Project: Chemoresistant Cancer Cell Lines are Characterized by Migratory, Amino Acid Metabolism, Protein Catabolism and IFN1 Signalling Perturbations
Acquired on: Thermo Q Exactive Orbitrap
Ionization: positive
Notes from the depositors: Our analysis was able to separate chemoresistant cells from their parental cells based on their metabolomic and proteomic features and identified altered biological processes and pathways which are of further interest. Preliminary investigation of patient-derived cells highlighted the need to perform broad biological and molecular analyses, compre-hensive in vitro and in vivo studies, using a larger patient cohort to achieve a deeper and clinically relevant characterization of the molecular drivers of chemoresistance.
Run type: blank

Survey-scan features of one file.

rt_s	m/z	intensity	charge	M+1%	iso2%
939	749.801	9.2e5	-	-	-
939	146.992	8.5e5	-	-	-
940	318.885	8.8e5	-	-	-
940	426.215	6.4e5	-	-	-
941	144.973	1.2e6	-	-	-
941	820.821	1.1e6	-	-	-
941	413.861	1.0e6	-	-	-
941	1042.269	8.8e5	-	-	-
941	1263.217	6.6e5	-	-	-
941	1117.232	6.1e5	-	-	-
941	622.357	5.4e5	-	-	-
942	86.537	1.2e6	-	-	-
942	958.786	9.6e5	-	-	-
942	186.957	6.0e5	-	-	-
943	298.923	1.3e6	-	-	-
943	169.980	9.3e5	-	-	-
943	253.932	8.6e5	-	-	-
943	612.831	7.8e5	-	-	-
943	100.753	3.9e5	-	-	-
944	98.311	1.2e6	-	-	-
944	707.810	1.1e6	-	-	-
944	144.936	7.4e5	-	-	-
944	91.421	6.3e5	-	-	-
944	103.959	6.0e5	-	-	-
944	173.078	4.1e5	-	-	-
945	466.843	8.6e5	-	-	-
945	144.966	7.7e5	-	-	-
945	675.840	7.6e5	-	-	-
945	402.854	7.3e5	-	-	-
945	424.893	5.3e5	-	-	-
946	243.879	1.1e6	-	-	-
946	1190.228	1.1e6	-	-	-
946	86.535	1.1e6	-	-	-
946	234.893	9.1e5	-	-	-
946	1033.251	7.5e5	-	-	-
946	411.781	7.1e5	-	-	-
946	196.885	6.1e5	-	-	-
946	95.060	5.0e5	-	-	-
947	633.349	9.6e5	-	-	-
947	393.864	7.0e5	-	-	-
947	95.867	6.9e5	-	-	-
947	145.029	6.7e5	-	-	-
947	644.340	5.6e5	-	-	-
947	665.820	1.3e6	-	-	-
947	144.998	1.3e6	-	-	-
947	1159.726	1.0e6	-	-	-
947	1201.215	9.3e5	-	-	-
947	938.777	8.1e5	-	-	-
948	1221.224	1.2e6	-	-	-
948	833.785	1.2e6	-	-	-
948	1211.707	1.1e6	-	-	-
948	1179.735	1.1e6	-	-	-
948	363.244	7.0e5	-	-	-
948	716.896	6.7e5	-	-	-
949	1169.715	1.1e6	-	-	-
949	1000.778	7.8e5	-	-	-
949	581.839	6.7e5	-	-	-
949	254.933	4.7e5	-	-	-
950	144.961	1.2e6	-	-	-
950	1064.251	1.1e6	-	-	-
950	128.216	4.0e5	-	-	-
951	970.775	1.2e6	-	-	-
951	95.868	7.4e5	-	-	-
951	145.006	7.1e5	-	-	-
951	105.199	6.8e5	-	-	-
951	1106.737	5.5e5	-	-	-
952	1011.769	1.3e6	-	-	-
952	728.322	1.1e6	2	65	-
952	896.287	1.1e6	2	79	-
952	1127.723	1.0e6	-	-	-
952	107.642	8.9e5	-	-	-
952	340.863	8.7e5	-	-	-
952	92.058	6.0e5	-	-	-
952	356.280	5.0e5	-	-	-
953	938.279	1.2e6	-	-	-
953	413.861	1.1e6	-	-	-
953	144.973	9.7e5	-	-	-
953	145.029	7.3e5	-	-	-
954	145.001	1.2e6	-	-	-
954	875.776	1.1e6	-	-	-
954	623.828	9.0e5	-	-	-
954	991.258	7.2e5	-	-	-
955	749.802	1.2e6	-	-	-
955	686.333	9.8e5	-	-	-
955	116.973	7.4e5	-	-	-
955	1232.716	6.3e5	-	-	-
955	106.086	5.5e5	-	-	-
956	447.850	1.3e6	-	-	-
956	144.967	8.5e5	-	-	-
956	126.305	8.2e5	-	-	-
956	250.161	1.1e6	-	-	-
956	703.499	7.8e5	-	-	-
957	1000.277	1.3e6	-	-	-
957	86.537	1.1e6	-	-	-
957	404.734	9.7e5	-	-	-
957	1084.261	9.2e5	-	-	-
957	826.739	9.1e5	-	-	-
957	135.636	7.3e5	-	-	-
958	854.295	1.3e6	-	-	-
958	466.888	1.2e6	-	-	-
958	1056.703	8.1e5	-	-	-
958	173.078	7.3e5	-	-	-
958	111.922	5.6e5	-	-	-
959	759.823	1.2e6	-	-	-
959	1190.724	9.7e5	-	-	-
959	446.816	8.3e5	-	-	-
959	186.957	7.4e5	-	-	-
960	98.311	1.2e6	-	-	-
960	1034.723	1.0e6	-	-	-
960	466.844	9.6e5	-	-	-
960	1126.252	9.5e5	-	-	-
960	425.868	9.0e5	-	-	-
960	539.847	7.9e5	-	-	-
961	144.998	7.5e5	-	-	-
961	656.834	7.0e5	-	-	-
962	812.303	1.3e6	-	-	-
962	958.787	9.1e5	-	-	-
962	1201.218	8.1e5	-	-	-
962	1148.734	6.8e5	-	-	-
962	1263.717	5.4e5	-	-	-
962	328.842	4.9e5	-	-	-
963	970.775	1.1e6	-	-	-
963	1043.743	9.1e5	-	-	-
964	916.797	1.2e6	-	-	-
964	1179.734	1.0e6	-	-	-
964	764.739	9.6e5	-	-	-
964	95.061	6.1e5	-	-	-
965	907.779	1.2e6	-	-	-
965	415.726	8.7e5	-	-	-
965	234.894	8.7e5	-	-	-
965	380.926	7.5e5	-	-	-
965	114.531	7.4e5	-	-	-
965	1000.778	7.2e5	-	-	-
965	363.244	7.1e5	-	-	-
966	1160.725	5.7e5	-	-	-
966	1054.757	1.2e6	-	-	-
966	144.964	1.0e6	-	-	-
966	426.215	1.0e6	-	-	-
966	1095.751	9.4e5	-	-	-
966	675.841	7.3e5	-	-	-
966	716.896	7.0e5	-	-	-
966	105.988	6.6e5	-	-	-
966	123.862	6.3e5	-	-	-
967	748.832	1.1e6	-	-	-
967	381.879	1.1e6	-	-	-
967	664.350	1.1e6	-	-	-
967	404.887	9.5e5	-	-	-
967	448.851	6.1e5	-	-	-
967	781.303	5.1e5	-	-	-
968	98.311	1.2e6	-	-	-
968	104.008	9.5e5	-	-	-
968	145.027	7.2e5	-	-	-
968	548.821	6.9e5	-	-	-
968	1084.255	6.8e5	-	-	-
968	949.268	4.7e5	-	-	-
969	360.923	8.4e5	-	-	-
969	610.813	7.6e5	-	-	-
969	1159.224	7.1e5	-	-	-
969	105.199	7.0e5	-	-	-
969	633.348	6.9e5	-	-	-
969	186.957	5.7e5	-	-	-
970	950.738	1.1e6	-	-	-
970	770.814	1.1e6	-	-	-
970	1085.731	1.0e6	-	-	-
970	95.868	7.5e5	-	-	-
970	884.705	6.9e5	-	-	-
970	93.645	5.6e5	-	-	-
971	820.821	1.1e6	-	-	-
971	1199.748	6.9e5	-	-	-
971	100.753	4.9e5	-	-	-
972	314.903	1.3e6	-	-	-
972	1042.271	1.3e6	-	-	-
972	677.814	8.8e5	-	-	-
972	1034.717	6.6e5	-	-	-
973	917.768	1.3e6	-	-	-
973	86.537	1.1e6	-	-	-
973	1169.712	8.9e5	-	-	-
973	168.931	8.3e5	-	-	-
973	694.785	7.6e5	-	-	-
973	444.907	5.8e5	-	-	-
974	107.639	5.0e5	-	-	-
975	959.759	1.1e6	-	-	-
975	275.940	9.7e5	-	-	-
975	764.738	7.5e5	-	-	-
975	342.886	1.1e6	-	-	-
975	1001.747	6.8e5	-	-	-
976	320.905	1.3e6	-	-	-
976	980.269	1.1e6	-	-	-
976	1264.688	9.6e5	-	-	-
976	404.734	9.2e5	-	-	-
977	854.294	9.1e5	2	90	-
977	402.910	7.7e5	-	-	-
977	916.796	6.3e5	-	-	-
977	323.850	5.2e5	-	-	-
977	105.957	4.3e5	-	-	-
978	991.761	1.1e6	-	-	-
978	192.139	6.0e5	-	-	-
979	866.754	7.8e5	-	-	-
979	363.245	5.2e5	-	-	-
979	402.860	3.4e5	-	-	-
980	749.802	1.1e6	-	-	-
980	464.917	7.3e5	-	-	-
980	144.964	7.3e5	-	-	-
980	475.828	5.7e5	-	-	-
981	144.960	1.3e6	-	-	-
981	1211.708	8.0e5	-	-	-
981	146.997	6.2e5	-	-	-
981	168.970	5.2e5	-	-	-
982	1199.744	6.7e5	-	-	-
982	173.079	5.6e5	-	-	-
983	86.537	1.2e6	-	-	-
983	770.815	7.7e5	-	-	-
984	1243.709	7.6e5	-	-	-
984	380.926	7.3e5	-	-	-
984	1190.226	7.2e5	-	-	-
984	444.906	6.4e5	-	-	-
985	318.884	7.5e5	-	-	-
985	105.199	6.7e5	-	-	-
985	144.965	1.0e6	-	-	-
985	1034.718	8.2e5	-	-	-
985	95.868	6.9e5	-	-	-
985	553.816	6.2e5	-	-	-
985	146.935	4.1e5	-	-	-
986	88.979	1.3e6	-	-	-
987	488.870	1.1e6	-	-	-
987	1263.219	8.7e5	-	-	-
987	958.787	8.6e5	-	-	-
987	168.931	8.2e5	-	-	-
987	396.218	4.5e5	-	-	-
989	980.269	7.4e5	-	-	-
990	144.936	8.3e5	-	-	-
991	213.940	6.0e5	-	-	-
991	123.055	4.5e5	-	-	-
992	1000.278	9.4e5	-	-	-
992	169.980	7.4e5	-	-	-
992	675.841	6.0e5	-	-	-
992	854.795	4.8e5	-	-	-
993	703.499	9.3e5	-	-	-
993	103.950	4.2e5	-	-	-
994	466.843	9.4e5	-	-	-
994	950.738	7.5e5	-	-	-
995	128.993	1.2e6	-	-	-
995	665.820	7.6e5	-	-	-
995	464.858	6.8e5	-	-	-
995	623.827	6.4e5	-	-	-
996	145.029	1.1e6	-	-	-
996	488.870	8.3e5	-	-	-
996	356.279	7.1e5	-	-	-
996	393.864	5.6e5	-	-	-
996	656.836	5.2e5	-	-	-
997	970.768	8.3e5	-	-	-
997	958.789	7.9e5	-	-	-
997	622.356	5.9e5	2	94	-
998	340.239	5.9e5	-	-	-
999	128.915	1.0e6	-	-	-
999	360.923	6.1e5	-	-	-
999	548.822	3.7e5	-	-	-
1000	874.806	9.2e5	-	-	-
1000	820.820	8.2e5	-	-	-
1001	633.350	7.4e5	-	-	-
1001	548.909	6.1e5	-	-	-
1001	380.926	6.0e5	-	-	-
1001	610.814	4.9e5	-	-	-
1001	104.959	4.9e5	-	-	-
1001	146.958	4.6e5	-	-	-
1002	404.734	5.2e5	-	-	-
1002	382.880	5.1e5	-	-	-
1003	275.940	6.7e5	-	-	-
1003	352.755	5.9e5	-	-	-
1004	780.826	8.1e5	-	-	-
1004	464.917	6.3e5	-	-	-
1004	90.091	6.3e5	-	-	-
1004	103.950	3.2e5	-	-	-
1004	128.991	9.0e5	-	-	-
1004	444.906	5.8e5	-	-	-
1005	665.818	8.3e5	-	-	-
1005	86.537	5.9e5	-	-	-
1005	1116.756	5.6e5	-	-	-
1005	343.144	4.9e5	-	-	-
1006	370.013	7.2e5	-	-	-
1006	1200.721	4.4e5	-	-	-
1008	351.273	5.3e5	-	-	-
1009	106.968	4.8e5	-	-	-
1009	146.932	4.5e5	-	-	-
1009	235.081	4.1e5	-	-	-
1012	175.119	5.2e5	-	-	-
1012	622.859	5.0e5	-	-	-
1012	360.923	4.5e5	-	-	-
1012	391.284	4.4e5	-	-	-
1013	145.029	1.2e6	-	-	-
1013	128.972	1.1e6	-	-	-
1013	342.886	5.7e5	-	-	-
1013	398.825	4.4e5	-	-	-
1014	128.915	8.1e5	-	-	-
1014	146.957	5.0e5	-	-	-
1015	212.897	1.1e6	-	-	-
1015	324.826	4.5e5	-	-	-
1015	318.920	4.2e5	-	-	-
1015	120.102	3.6e5	-	-	-
1016	332.852	5.6e5	-	-	-
1016	212.106	5.4e5	-	-	-
1016	331.756	4.9e5	-	-	-
1016	352.755	4.5e5	-	-	-
1017	147.004	7.1e5	-	-	-
1017	104.959	6.6e5	-	-	-
1017	100.112	4.3e5	-	-	-
1017	550.871	3.7e5	-	-	-
1018	146.961	1.0e6	-	-	-
1018	146.996	8.7e5	-	-	-
1018	103.951	4.3e5	-	-	-
1018	225.132	3.5e5	-	-	-
1019	122.980	4.0e5	-	-	-
1020	114.092	4.2e5	-	-	-
1021	322.867	4.4e5	-	-	-
1021	396.218	3.3e5	-	-	-
1022	250.119	3.7e5	-	-	-
1023	226.888	6.5e5	-	-	-
1023	146.965	1.1e6	-	-	-
1023	144.958	9.3e5	-	-	-
1023	324.866	4.8e5	-	-	-
1023	212.085	4.7e5	-	-	-
1024	131.118	4.0e5	-	-	-
1025	233.891	5.3e5	-	-	-
1027	189.179	5.9e5	-	-	-
1027	300.204	3.4e5	-	-	-
1028	146.961	4.0e5	-	-	-
1029	139.050	4.4e5	-	-	-
1029	144.103	4.0e5	-	-	-
1030	340.739	4.5e5	-	-	-
1032	104.071	6.7e5	-	-	-
1033	145.027	1.2e6	-	-	-
1033	147.026	5.6e5	-	-	-
1033	130.097	3.1e5	-	-	-
1033	85.064	2.6e5	-	-	-
1034	1030.774	3.0e5	-	-	-
1035	144.939	1.0e6	-	-	-
1035	146.957	7.8e5	-	-	-
1035	400.244	4.9e5	-	-	-
1035	145.869	4.8e5	-	-	-
1036	235.888	5.4e5	-	-	-
1036	150.112	4.5e5	-	-	-
1036	500.712	2.8e5	-	-	-
1036	237.894	2.5e5	-	-	-
1037	322.867	4.1e5	-	-	-
1038	146.971	1.1e6	-	-	-
1038	104.107	8.2e5	-	-	-
1038	257.150	5.1e5	-	-	-
1038	464.335	5.1e5	-	-	-
1038	250.119	3.8e5	-	-	-
1039	145.029	1.1e6	-	-	-
1039	146.961	9.1e5	-	-	-
1039	285.817	8.4e5	-	-	-
1039	335.809	4.8e5	-	-	-
1040	372.751	3.3e5	-	-	-
1041	146.996	1.2e6	-	-	-
1041	211.913	5.5e5	-	-	-
1042	422.744	3.8e5	-	-	-
1043	705.838	5.3e5	-	-	-
1043	89.071	3.8e5	-	-	-
1044	331.756	6.7e5	-	-	-
1044	217.033	4.6e5	-	-	-
1044	281.820	1.2e6	-	-	-
1044	330.124	7.7e5	-	-	-
1044	300.204	5.8e5	-	-	-
1044	388.253	4.1e5	-	-	-
1044	133.960	3.7e5	-	-	-
1045	217.106	3.7e5	-	-	-
1046	147.027	6.0e5	-	-	-
1046	151.862	5.5e5	-	-	-
1046	153.859	4.5e5	-	-	-
1046	322.828	4.4e5	-	-	-
1046	226.913	3.4e5	-	-	-
1047	192.139	7.6e5	-	-	-
1047	333.811	5.9e5	-	-	-
1047	570.847	4.7e5	-	-	-
1047	272.233	4.6e5	-	-	-
1048	175.119	6.9e5	-	-	-
1048	214.100	4.7e5	-	-	-
1048	331.813	4.1e5	-	-	-
1048	145.869	4.0e5	-	-	-
1048	120.102	3.4e5	-	-	-
1050	146.964	6.7e5	-	-	-
1050	332.852	3.7e5	-	-	-
1050	456.354	3.3e5	-	-	-
1051	340.303	5.8e5	-	-	-
1052	210.899	1.3e6	-	-	-
1052	145.026	1.1e6	-	-	-
1052	246.876	1.0e6	-	-	-
1052	166.980	6.6e5	-	-	-
1052	114.092	4.9e5	-	-	-
1052	370.013	4.1e5	-	-	-
1053	238.915	1.0e6	-	-	-
1053	235.888	4.1e5	-	-	-
1053	226.888	3.9e5	-	-	-
1054	144.936	1.2e6	-	-	-
1054	417.775	8.1e5	-	-	-
1054	229.181	6.4e5	-	-	-
1054	146.933	6.1e5	-	-	-
1054	400.244	3.9e5	-	-	-
1054	235.873	3.9e5	-	-	-
